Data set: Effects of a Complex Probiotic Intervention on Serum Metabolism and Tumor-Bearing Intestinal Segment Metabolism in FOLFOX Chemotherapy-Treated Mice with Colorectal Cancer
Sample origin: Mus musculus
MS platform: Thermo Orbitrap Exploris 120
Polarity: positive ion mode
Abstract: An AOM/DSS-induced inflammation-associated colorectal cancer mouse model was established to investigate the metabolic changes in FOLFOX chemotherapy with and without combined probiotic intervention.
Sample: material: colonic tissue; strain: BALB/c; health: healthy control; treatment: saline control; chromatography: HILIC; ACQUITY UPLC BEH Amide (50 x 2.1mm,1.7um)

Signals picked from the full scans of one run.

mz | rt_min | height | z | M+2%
323.169 | 4.20 | 2.8e5 | - | -
371.036 | 4.21 | 1.5e6 | 1 | -
387.011 | 4.21 | 4.6e5 | - | -
494.261 | 4.21 | 3.5e5 | - | -
532.284 | 4.21 | 3.1e5 | - | -
393.018 | 4.21 | 2.8e5 | - | -
308.102 | 4.22 | 2.7e6 | 1 | 6
259.093 | 4.22 | 7.5e5 | - | -
407.229 | 4.22 | 6.6e5 | 1 | -
275.171 | 4.22 | 5.4e5 | - | -
191.139 | 4.22 | 2.7e5 | - | -
843.463 | 4.22 | 2.6e5 | 3 | -
258.038 | 4.22 | 2.4e5 | - | -
284.053 | 4.23 | 1.5e6 | 1 | -
375.199 | 4.23 | 1.5e6 | - | -
343.209 | 4.23 | 8.2e5 | 1 | -
324.046 | 4.23 | 8.0e5 | - | -
302.064 | 4.23 | 6.1e5 | - | -
147.113 | 4.23 | 5.6e5 | - | -
315.172 | 4.23 | 3.5e5 | 2 | -
146.165 | 4.23 | 2.6e5 | - | -
340.020 | 4.23 | 2.3e5 | - | -
158.165 | 4.24 | 3.6e6 | 1 | -
304.162 | 4.24 | 2.7e6 | 1 | -
72.081 | 4.24 | 9.9e5 | - | -
165.051 | 4.24 | 9.3e5 | - | -
263.087 | 4.24 | 7.8e5 | - | -
110.071 | 4.24 | 7.7e5 | - | -
233.150 | 4.24 | 7.0e5 | - | -
289.162 | 4.24 | 6.5e5 | - | -
89.107 | 4.24 | 6.2e5 | - | -
140.002 | 4.24 | 4.5e5 | - | -
362.204 | 4.24 | 3.5e5 | - | -
390.210 | 4.24 | 3.4e5 | - | -
243.151 | 4.24 | 3.2e5 | - | -
361.183 | 4.24 | 2.9e5 | - | -
140.093 | 4.24 | 2.5e5 | - | -
223.082 | 4.26 | 1.6e6 | 1 | -
374.156 | 4.26 | 1.1e6 | - | -
653.112 | 4.26 | 7.3e5 | - | -
245.077 | 4.26 | 4.1e5 | - | -
397.256 | 4.26 | 4.0e5 | - | -
445.158 | 4.26 | 3.6e5 | - | -
631.069 | 4.26 | 2.3e5 | - | -
505.237 | 4.26 | 2.2e5 | - | -
272.172 | 4.27 | 1.6e6 | 1 | -
376.194 | 4.27 | 3.0e5 | - | -
299.085 | 4.27 | 2.5e5 | - | -
198.027 | 4.27 | 2.3e5 | - | -
428.037 | 4.28 | 2.7e6 | 1 | -
314.121 | 4.28 | 6.1e5 | - | -
276.155 | 4.28 | 6.0e5 | - | -
450.019 | 4.28 | 5.9e5 | - | -
690.354 | 4.28 | 5.6e5 | 1 | -
345.680 | 4.28 | 4.4e5 | 2 | -
249.072 | 4.28 | 3.1e5 | - | -
787.095 | 4.28 | 2.6e5 | - | -
340.081 | 4.29 | 7.0e5 | - | -
234.087 | 4.29 | 4.2e5 | - | -
324.059 | 4.30 | 1.3e6 | 1 | -
583.149 | 4.30 | 4.7e5 | - | -
216.927 | 4.30 | 4.1e5 | - | -
200.953 | 4.31 | 8.1e5 | - | -
208.118 | 4.31 | 6.8e5 | - | -
266.160 | 4.31 | 6.2e5 | - | -
248.078 | 4.31 | 5.4e5 | - | -
223.075 | 4.31 | 4.7e5 | - | -
346.041 | 4.31 | 4.3e5 | - | -
630.085 | 4.31 | 3.8e5 | - | -
219.134 | 4.31 | 3.5e5 | - | -
234.977 | 4.31 | 2.9e5 | - | -
431.236 | 4.32 | 2.1e6 | 1 | 5
225.123 | 4.32 | 6.9e5 | 1 | -
574.809 | 4.32 | 6.8e5 | 2 | -
219.005 | 4.32 | 6.3e5 | - | -
313.030 | 4.32 | 5.3e5 | - | -
204.134 | 4.32 | 4.1e5 | - | -
346.055 | 4.32 | 3.6e5 | - | -
273.037 | 4.32 | 3.0e5 | - | -
805.197 | 4.32 | 2.9e5 | 2 | -
382.214 | 4.32 | 2.8e5 | 2 | -
386.047 | 4.34 | 3.6e5 | - | -
539.290 | 4.34 | 3.0e5 | 2 | -
805.448 | 4.34 | 2.9e5 | - | -
364.065 | 4.35 | 1.4e6 | 1 | -
437.753 | 4.35 | 2.7e5 | - | -
313.112 | 4.36 | 2.6e5 | - | -
327.024 | 4.36 | 2.3e5 | - | -
329.193 | 4.37 | 2.4e6 | 1 | -
122.081 | 4.37 | 1.0e6 | - | -
612.128 | 4.37 | 5.7e5 | - | -
186.016 | 4.37 | 4.0e5 | - | -
433.204 | 4.37 | 3.0e5 | - | -
374.191 | 4.38 | 3.3e5 | 2 | -
747.375 | 4.38 | 2.4e5 | - | -
427.095 | 4.39 | 2.0e6 | 1 | 7
399.145 | 4.39 | 1.7e6 | 1 | -
690.597 | 4.39 | 4.4e5 | 2 | -
457.252 | 4.39 | 4.3e5 | 1 | -
449.077 | 4.39 | 4.2e5 | - | -
690.348 | 4.39 | 4.1e5 | 2 | -
305.001 | 4.40 | 5.1e5 | - | -
142.948 | 4.40 | 3.0e5 | - | -
283.019 | 4.41 | 3.1e6 | 1 | -
170.058 | 4.41 | 1.3e6 | - | -
243.026 | 4.41 | 1.1e6 | - | -
298.993 | 4.41 | 6.8e5 | - | -
845.400 | 4.41 | 5.3e5 | - | -
543.049 | 4.41 | 5.0e5 | - | -
205.118 | 4.41 | 4.2e5 | - | -
320.975 | 4.41 | 3.9e5 | - | -
402.979 | 4.41 | 3.7e5 | - | -
127.039 | 4.41 | 3.7e5 | - | -
149.128 | 4.41 | 2.3e5 | - | -
368.998 | 4.43 | 2.2e6 | - | -
261.037 | 4.43 | 1.5e6 | 1 | -
278.063 | 4.43 | 9.8e5 | - | -
225.016 | 4.43 | 8.1e5 | - | -
390.980 | 4.43 | 7.5e5 | - | -
521.067 | 4.43 | 7.3e5 | 1 | -
718.378 | 4.43 | 4.1e5 | - | -
207.005 | 4.43 | 3.5e5 | - | -
489.231 | 4.43 | 3.3e5 | 2 | -
419.225 | 4.43 | 2.4e5 | - | -
664.172 | 4.44 | 3.0e5 | 1 | -
235.071 | 4.45 | 4.9e5 | - | -
584.133 | 4.46 | 2.3e6 | 1 | -
293.098 | 4.46 | 1.7e6 | 1 | -
235.092 | 4.46 | 1.1e6 | - | -
233.149 | 4.48 | 2.5e6 | 1 | -
517.742 | 4.48 | 4.3e5 | 2 | -
433.215 | 4.48 | 3.2e5 | - | -
156.042 | 4.48 | 3.0e5 | - | -
338.076 | 4.50 | 3.8e6 | 1 | 3
164.008 | 4.50 | 1.5e6 | - | -
402.056 | 4.50 | 1.1e6 | 1 | -
389.132 | 4.50 | 5.9e5 | - | -
179.982 | 4.50 | 3.9e5 | - | -
283.045 | 4.51 | 3.3e6 | 1 | -
424.065 | 4.51 | 8.1e5 | 1 | -
310.992 | 4.51 | 4.6e5 | - | -
424.038 | 4.51 | 4.4e5 | - | -
452.012 | 4.51 | 4.3e5 | - | -
302.164 | 4.51 | 4.2e5 | - | -
220.003 | 4.51 | 3.9e5 | - | -
543.075 | 4.51 | 3.6e5 | - | -
292.982 | 4.51 | 3.2e5 | - | -
299.970 | 4.51 | 2.7e5 | - | -
446.046 | 4.51 | 2.7e5 | - | -
422.978 | 4.51 | 2.4e5 | - | -
305.027 | 4.52 | 1.1e6 | - | -
605.310 | 4.53 | 1.5e6 | 2 | -
1019.262 | 4.53 | 3.0e5 | - | -
173.129 | 4.53 | 2.3e5 | - | -
350.066 | 4.54 | 2.6e6 | 1 | -
368.077 | 4.54 | 4.1e5 | - | -
392.114 | 4.54 | 3.3e5 | - | -
374.103 | 4.54 | 2.6e5 | - | -
1019.119 | 4.54 | 2.6e5 | - | -
464.081 | 4.55 | 7.1e5 | - | -
307.083 | 4.55 | 6.1e5 | - | -
582.164 | 4.55 | 5.0e5 | - | -
174.112 | 4.55 | 4.1e5 | - | -
389.105 | 4.55 | 4.1e5 | - | -
387.089 | 4.55 | 2.6e5 | - | -
150.058 | 4.55 | 2.5e5 | - | -
635.141 | 4.56 | 1.3e6 | 1 | 15
754.178 | 4.56 | 7.3e5 | 1 | -
669.079 | 4.56 | 5.6e5 | 1 | 50
651.115 | 4.56 | 3.7e5 | - | -
601.334 | 4.57 | 5.4e5 | 1 | -
643.815 | 4.57 | 3.2e5 | - | -
694.715 | 4.58 | 5.2e5 | 3 | -
463.588 | 4.58 | 4.8e5 | - | -
98.985 | 4.58 | 3.6e5 | - | -
347.074 | 4.59 | 8.1e5 | - | -
415.135 | 4.59 | 7.7e5 | 1 | -
796.226 | 4.59 | 5.4e5 | - | -
234.087 | 4.59 | 3.5e5 | - | -
893.457 | 4.61 | 1.3e6 | 1 | -
325.092 | 4.61 | 8.1e5 | - | -
1045.531 | 4.61 | 7.1e5 | 2 | -
1080.141 | 4.61 | 4.2e5 | - | -
556.820 | 4.61 | 3.0e5 | - | -
243.074 | 4.61 | 2.4e5 | - | -
185.071 | 4.62 | 3.5e6 | - | -
222.029 | 4.62 | 2.4e6 | - | -
125.000 | 4.62 | 1.1e6 | - | -
86.096 | 4.62 | 8.2e5 | - | -
619.005 | 4.62 | 7.7e5 | - | -
264.055 | 4.62 | 5.9e5 | - | -
455.155 | 4.62 | 5.5e5 | - | -
352.064 | 4.62 | 5.2e5 | - | -
1010.011 | 4.62 | 3.3e5 | 2 | -
357.934 | 4.62 | 3.0e5 | - | -
643.635 | 4.62 | 2.6e5 | 3 | -
286.087 | 4.63 | 2.7e6 | 1 | -
487.098 | 4.63 | 1.0e6 | - | -
394.087 | 4.63 | 7.8e5 | - | -
389.121 | 4.63 | 7.2e5 | - | -
